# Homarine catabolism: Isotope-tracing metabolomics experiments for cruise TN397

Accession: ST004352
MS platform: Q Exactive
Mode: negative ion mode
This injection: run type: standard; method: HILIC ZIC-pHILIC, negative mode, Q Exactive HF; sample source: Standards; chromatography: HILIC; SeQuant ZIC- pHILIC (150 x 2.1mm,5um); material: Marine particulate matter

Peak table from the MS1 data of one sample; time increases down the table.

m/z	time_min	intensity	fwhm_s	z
471.9433	7.44	5.9e4	15	-
129.0548	7.44	5.7e4	34	-
93.0335	7.46	2.6e5	33	-
129.0297	7.46	4.7e4	6	-
150.0301	7.47	5.0e4	20	-
78.9178	7.47	4.2e4	7	-
142.0501	7.49	1.1e5	28	-
503.1922	7.50	5.2e4	7	-
112.0142	7.50	4.4e4	31	-
87.0440	7.52	3.5e5	22	-
293.1765	7.52	4.4e4	14	-
355.0997	7.54	1.0e5	11	-
83.0127	7.54	4.6e4	10	-
151.0505	7.57	5.3e4	21	-
199.1701	7.57	4.8e4	18	-
151.0392	7.58	4.2e4	23	-
157.0114	7.60	5.4e4	25	-
239.1401	7.60	5.2e4	27	-
466.0694	7.61	9.8e4	16	-
214.0802	7.61	9.1e4	23	-
93.0447	7.61	4.5e4	7	-
112.9845	7.61	4.1e4	6	-
146.0545	7.61	4.0e4	7	-
84.0444	7.63	6.2e4	12	-
149.0825	7.63	5.5e4	11	-
137.9857	7.63	4.8e4	11	-
61.0102	7.64	4.0e4	9	-
283.6375	7.64	3.8e4	20	-
61.0035	7.67	5.8e4	8	-
337.9068	7.69	5.0e4	17	-
225.0892	7.70	8.3e4	12	-
107.0370	7.70	7.0e4	21	-
78.9657	7.70	5.2e4	11	-
163.0618	7.72	3.2e5	12	-
172.0622	7.72	1.6e5	7	-
117.0448	7.72	8.5e4	22	-
125.0711	7.72	3.9e4	23	-
76.9868	7.73	3.3e5	5	-
76.0028	7.73	1.3e5	5	-
214.0791	7.73	7.0e4	17	-
174.0667	7.73	6.9e4	24	-
158.0464	7.73	6.6e4	5	-
115.0503	7.73	6.5e4	26	-
94.0400	7.73	5.7e4	26	-
228.0890	7.73	5.1e4	6	-
191.0933	7.73	4.9e4	22	-
80.0106	7.73	4.8e4	34	-
83.0433	7.73	4.2e4	7	-
108.0445	7.73	3.8e4	11	-
198.0783	7.76	1.6e5	8	-
201.0778	7.76	7.9e4	8	-
203.0934	7.76	7.7e4	9	-
210.0784	7.76	7.0e4	40	-
147.0302	7.76	6.3e4	6	-
193.0727	7.76	5.5e4	14	-
115.0292	7.76	5.0e4	9	-
164.0346	7.78	4.6e4	14	-
61.0175	7.79	3.9e5	9	-
187.0728	7.79	4.6e4	15	-
154.9466	7.81	1.8e5	21	-
61.0359	7.81	1.0e5	15	-
194.9055	7.81	7.8e4	19	-
232.9244	7.81	6.6e4	9	-
129.0296	7.81	5.0e4	15	-
293.1763	7.84	4.6e4	21	-
235.9535	7.85	6.4e4	17	-
112.0142	7.85	5.9e4	38	-
144.9746	7.85	5.0e4	8	-
239.1399	7.87	4.9e4	13	-
117.9277	7.88	3.9e4	17	-
160.0622	7.90	1.2e5	9	-
108.0386	7.90	1.0e5	21	-
188.0574	7.90	6.6e4	32	-
94.0035	7.90	6.1e4	15	-
146.0544	7.90	5.9e4	7	-
243.0623	7.90	4.7e4	8	-
239.1064	7.90	4.5e4	27	-
191.0570	7.90	4.4e4	27	-
142.9164	7.91	6.2e4	10	-
151.0617	7.91	5.9e4	33	-
204.0887	7.91	5.7e4	28	-
164.0458	7.91	5.7e4	25	-
140.9183	7.91	5.6e4	9	-
248.7661	7.91	4.8e4	9	-
78.9177	7.93	4.2e5	11	-
139.0254	7.93	1.0e5	4	-
213.0736	7.93	9.4e4	20	-
158.0717	7.93	4.4e4	7	-
112.9845	7.93	4.3e4	30	-
214.0813	7.94	1.1e5	12	-
225.0892	7.94	9.8e4	11	-
154.0866	7.94	6.8e4	72	-
205.0729	7.94	6.3e4	10	-
109.0509	7.94	5.1e4	26	-
115.0292	7.94	4.8e4	18	-
243.0998	7.94	4.7e4	10	-
114.0551	7.94	4.5e4	25	-
126.0300	7.94	3.9e4	11	-
337.9068	7.96	4.3e4	7	-
117.0911	7.97	6.2e4	54	-
121.0591	7.97	4.6e4	10	-
193.0727	7.97	4.3e4	8	-
117.0449	7.97	4.0e4	12	-
178.0716	7.99	2.8e5	14	-
95.0603	7.99	6.0e4	28	-
139.0215	7.99	4.5e4	7	-
140.0264	7.99	4.1e4	8	-
171.1383	8.00	4.2e4	4	-
116.0707	8.02	2.1e5	14	-
82.9598	8.02	6.8e4	62	-
151.0507	8.02	5.3e4	11	-
79.9562	8.03	1.7e5	14	-
349.1112	8.03	7.3e4	12	-
123.0190	8.03	6.4e4	16	-
277.0537	8.05	1.2e5	8	-
76.0028	8.05	8.1e4	15	-
139.0216	8.05	5.9e4	8	-
84.0444	8.05	4.0e4	5	-
140.0456	8.06	8.4e4	61	-
110.0237	8.06	6.0e4	72	-
129.0297	8.08	3.8e4	5	-
61.0271	8.09	9.0e4	15	-
405.1205	8.09	5.5e4	12	-
311.9888	8.11	9.5e4	15	-
257.9393	8.11	7.5e4	24	-
196.0626	8.11	4.5e4	17	-
130.0401	8.12	3.5e5	46	-
157.0513	8.12	3.1e5	5	-
93.0083	8.12	2.2e5	22	-
115.0754	8.12	2.2e5	8	-
133.0398	8.12	1.2e5	13	-
119.0241	8.12	1.1e5	18	-
156.0560	8.12	6.9e4	11	-
158.0465	8.12	6.7e4	33	-
122.0714	8.12	4.9e4	23	-
107.0240	8.14	3.0e5	5	-
76.9869	8.14	2.9e5	4	-
90.0087	8.14	2.5e5	5	-
198.0783	8.14	1.5e5	9	-
214.0817	8.14	1.2e5	6	-
216.0890	8.14	1.0e5	15	-
185.0827	8.14	9.8e4	10	-
73.0157	8.14	9.4e4	58	-
127.0503	8.14	7.8e4	35	-
174.0667	8.14	7.6e4	8	-
183.0672	8.14	7.0e4	30	-
191.0934	8.14	6.3e4	21	-
94.0036	8.14	6.3e4	23	-
150.0414	8.14	5.9e4	13	-
147.0302	8.14	5.5e4	9	-
239.1401	8.14	5.3e4	16	-
267.0863	8.14	4.9e4	16	-
176.0570	8.14	4.3e4	5	-
211.9119	8.15	4.7e4	4	-
337.9063	8.15	4.4e4	21	-
267.0742	8.15	4.0e4	7	-
71.0127	8.17	2.2e5	15	-
163.0062	8.19	8.2e4	12	-
235.1215	8.19	5.6e4	14	-
191.0569	8.20	4.7e4	22	-
200.0574	8.22	4.4e4	5	-
84.0272	8.23	6.3e4	19	-
477.1775	8.23	5.7e4	15	-
350.0720	8.23	5.5e4	12	-
171.1384	8.25	6.4e4	20	-
122.0350	8.28	3.5e5	19	-
147.0668	8.28	2.8e5	29	-
135.0667	8.28	1.7e5	4	-
110.0430	8.28	9.2e4	9	-
94.0400	8.28	9.1e4	16	-
123.0667	8.28	7.2e4	21	-
164.0458	8.28	7.2e4	23	-
204.0887	8.28	7.1e4	24	-
151.0505	8.28	6.6e4	21	-
193.0728	8.28	5.8e4	19	-
203.0934	8.28	5.7e4	12	-
68.0243	8.28	5.5e4	7	-
79.0290	8.28	5.4e4	19	-
117.0199	8.28	5.2e4	7	-
132.0195	8.28	4.8e4	10	-
84.0444	8.28	4.4e4	6	-
66.0085	8.29	3.6e5	17	-
61.0012	8.29	2.9e5	8	-
76.9869	8.29	2.7e5	5	-
107.0369	8.29	7.0e4	25	-
137.0460	8.29	6.8e4	35	-
154.0613	8.29	5.5e4	7	-
112.0505	8.29	5.3e4	8	-
194.9056	8.31	8.2e4	12	-
232.9246	8.31	6.4e4	9	-
208.9344	8.31	5.4e4	13	-
154.9466	8.32	2.5e5	16	-
61.0360	8.32	1.3e5	13	-
174.9542	8.34	6.3e4	19	-
151.0392	8.34	4.1e4	10	-
78.9657	8.35	5.8e4	115	-
235.9535	8.35	5.3e4	15	-
126.0663	8.35	4.4e4	9	-
61.0175	8.38	3.8e5	4	-
151.0617	8.38	7.1e4	31	-
93.0335	8.40	3.3e5	132	-
91.0210	8.40	2.3e5	65	-
103.0390	8.40	4.9e4	15	-
122.0350	8.43	3.4e5	14	-
102.0549	8.43	1.8e5	102	-
179.0569	8.43	1.0e5	27	-
76.0028	8.43	9.7e4	29	-
115.0503	8.43	6.0e4	36	-
61.0014	8.45	3.8e5	5	-
176.9833	8.45	8.5e4	10	-
186.0780	8.46	2.0e5	10	-
126.0299	8.46	5.7e4	23	-
150.0300	8.46	5.5e4	15	-
129.0296	8.46	5.4e4	19	-
211.0735	8.46	4.1e4	7	-
121.0511	8.48	4.5e5	14	-
171.0669	8.48	3.4e5	10	-
187.0620	8.48	1.5e5	18	-
149.0460	8.48	1.5e5	14	-
146.0351	8.48	9.8e4	8	-
201.0776	8.48	7.8e4	12	-
142.0402	8.48	6.4e4	34	-
164.0823	8.48	5.9e4	21	-
228.0888	8.48	5.7e4	29	-
156.0558	8.48	5.7e4	12	-
122.0713	8.48	5.4e4	9	-
242.1043	8.48	4.0e4	14	-
168.0495	8.49	1.8e5	28	-
137.9397	8.49	1.7e5	37	-
79.9561	8.49	1.7e5	14	-
136.9904	8.49	7.1e4	17	-
129.0548	8.49	5.7e4	38	-
117.0448	8.49	5.2e4	18	-
328.9677	8.51	1.5e5	14	-
61.9982	8.51	1.4e5	83	-
116.0343	8.51	6.4e4	24	-
125.0711	8.51	4.9e4	5	-
156.0006	8.52	1.2e5	10	-
366.0901	8.52	6.6e4	7	-
308.9685	8.52	5.9e4	17	-
214.0806	8.54	1.0e5	19	-
239.1400	8.54	4.8e4	9	-
61.0020	8.55	2.7e5	3	-
123.9907	8.55	4.4e4	14	-
239.1064	8.57	4.0e4	11	-
87.0440	8.58	3.6e5	273	-
368.0418	8.58	2.2e5	13	-
82.9598	8.58	8.7e4	37	-
376.0925	8.60	1.1e5	9	-
157.0114	8.60	5.7e4	33	-
80.0107	8.60	5.2e4	58	-
191.0932	8.60	4.9e4	12	-
122.0350	8.62	3.2e5	4	-
61.0360	8.62	1.3e5	17	-
213.0736	8.62	1.2e5	12	-
216.0890	8.62	5.7e4	12	-
212.1321	8.62	4.1e4	7	-
194.9393	8.62	4.0e4	6	-
93.0189	8.63	4.3e4	6	-
114.9353	8.63	4.0e4	15	-
235.9535	8.68	6.5e4	16	-
151.0254	8.69	1.3e5	7	-
138.0300	8.72	7.3e4	40	-
119.0340	8.72	7.1e4	17	-
61.1154	8.74	2.6e5	9	-
128.0344	8.74	1.4e5	22	-
61.0273	8.74	1.2e5	18	-
142.0502	8.74	5.5e4	11	-
61.0175	8.75	3.2e5	4	-
74.9927	8.75	2.2e5	36	-
76.0028	8.75	1.2e5	5	-
158.0464	8.75	5.4e4	5	-
191.0932	8.75	5.0e4	6	-
264.0601	8.75	4.2e4	12	-
142.0402	8.75	4.1e4	7	-
122.0350	8.77	2.7e5	14	-
76.9869	8.77	2.3e5	6	-
100.0393	8.77	2.0e5	60	-
129.0547	8.77	5.4e4	15	-
115.0058	8.77	4.5e4	5	-
101.0233	8.78	3.6e5	158	-
220.0830	8.78	4.8e4	9	-
284.0821	8.78	4.3e4	15	-
123.0190	8.81	7.4e4	35	-
174.0779	8.81	7.3e4	19	-
84.0273	8.81	5.9e4	18	-
137.0460	8.81	5.7e4	11	-
200.0939	8.83	6.1e4	23	-
275.1043	8.83	5.6e4	15	-
228.0697	8.84	7.1e4	27	-
116.0344	8.84	5.6e4	12	-
114.0550	8.84	4.6e4	7	-
146.0526	8.86	1.0e5	19	-
133.0591	8.86	8.4e4	18	-
115.0292	8.86	5.0e4	8	-
193.0726	8.86	3.9e4	13	-
200.0574	8.86	3.8e4	10	-
315.0966	8.87	7.0e4	14	-
121.0511	8.89	2.8e5	51	-
107.0370	8.89	6.9e4	15	-
293.1766	8.89	4.5e4	8	-
61.0271	8.90	8.6e4	13	-
91.0389	8.90	5.6e4	29	-
110.0237	8.90	5.2e4	7	-
201.0777	8.90	4.5e4	19	-
259.0601	8.92	5.0e4	10	-
134.9596	8.92	5.0e4	18	-
211.9122	8.92	4.4e4	12	-
203.0934	8.95	4.5e4	12	-
109.0509	8.95	4.5e4	9	-
112.9845	8.95	3.8e4	22	-
61.0175	8.96	4.5e5	8	-
61.0016	8.96	2.8e5	6	-
208.9343	8.98	3.4e5	11	-
134.8937	8.98	1.5e5	8	-
100.0029	8.98	6.1e4	70	-
151.0388	8.98	5.5e4	17	-
98.9657	9.00	2.0e5	18	-
210.9315	9.00	1.6e5	10	-
137.9397	9.00	1.5e5	51	-
133.0146	9.00	1.3e5	15	-
214.0815	9.00	1.0e5	6	-
246.0574	9.00	8.0e4	7	-
257.9392	9.00	6.6e4	21	-
210.0783	9.00	4.9e4	21	-
172.0235	9.00	4.4e4	12	-
84.0272	9.01	6.3e4	7	-
136.8907	9.01	4.7e4	7	-
151.0618	9.01	4.6e4	15	-
215.0097	9.01	4.2e4	5	-
188.0931	9.01	4.2e4	26	-
99.0553	9.01	3.9e4	16	-
286.9122	9.03	5.2e4	9	-
212.0171	9.06	3.8e4	6	-
225.0891	9.09	5.1e4	32	-
242.1038	9.09	3.8e4	6	-
155.0169	9.10	5.7e4	19	-
92.0243	9.12	4.2e5	5	-
103.0390	9.12	6.5e4	22	-
365.1058	9.12	6.2e4	17	-
235.1213	9.12	4.0e4	10	-
76.9868	9.15	2.7e5	9	-
122.0349	9.15	2.6e5	14	-
375.1083	9.15	2.3e5	16	-
185.0825	9.15	6.7e4	5	-
331.0256	9.15	6.0e4	12	-
97.0032	9.15	4.2e4	12	-
171.1383	9.15	3.9e4	8	-
309.0436	9.16	1.4e5	11	-
175.9993	9.16	9.5e4	16	-
79.9562	9.18	1.1e5	16	-
201.0777	9.18	4.2e4	10	-
193.9976	9.19	8.5e4	10	-
99.0440	9.21	4.2e4	8	-
66.0085	9.22	2.7e5	13	-
104.0243	9.22	8.5e4	27	-
73.0157	9.22	7.8e4	22	-
95.0603	9.22	6.0e4	54	-
125.0710	9.22	5.3e4	8	-
123.0666	9.22	4.6e4	9	-
129.0296	9.22	4.5e4	17	-
76.0028	9.24	1.2e5	11	-
84.0273	9.24	5.3e4	7	-
61.0057	9.24	4.9e4	9	-
78.9173	9.24	3.9e4	6	-
327.9836	9.25	1.3e5	17	-
165.0187	9.27	1.0e5	40	-
257.9393	9.27	5.7e4	16	-
157.0114	9.27	5.5e4	16	-
61.0017	9.29	2.7e5	4	-
112.0142	9.29	5.5e4	12	-
137.0459	9.29	5.3e4	9	-
337.9062	9.30	5.7e4	5	-
155.9463	9.30	3.9e4	10	-
93.0447	9.33	2.3e5	15	-
142.0402	9.33	4.1e4	5	-
96.9763	9.35	4.0e5	137	-
174.9542	9.35	1.2e5	26	-
122.0349	9.36	2.2e5	5	-
115.0503	9.36	6.1e4	14	-
188.0573	9.36	5.3e4	12	-
91.0389	9.36	4.5e4	14	-
147.0296	9.36	4.2e4	29	-
242.0783	9.36	3.8e4	7	-
154.9466	9.38	3.8e5	29	-
173.9569	9.38	1.3e5	29	-
170.9963	9.38	1.3e5	69	-
61.0272	9.38	1.1e5	5	-
283.6373	9.38	3.8e4	7	-
194.9055	9.39	1.3e5	32	-
214.0805	9.39	1.1e5	12	-
232.9247	9.39	9.1e4	32	-
61.0016	9.41	3.9e5	7	-
201.0778	9.41	8.3e4	7	-
123.0190	9.41	7.0e4	23	-
174.0667	9.41	5.6e4	31	-
191.0934	9.41	5.3e4	26	-
146.0544	9.41	5.2e4	8	-
203.0933	9.41	4.4e4	9	-
293.1765	9.41	4.3e4	7	-
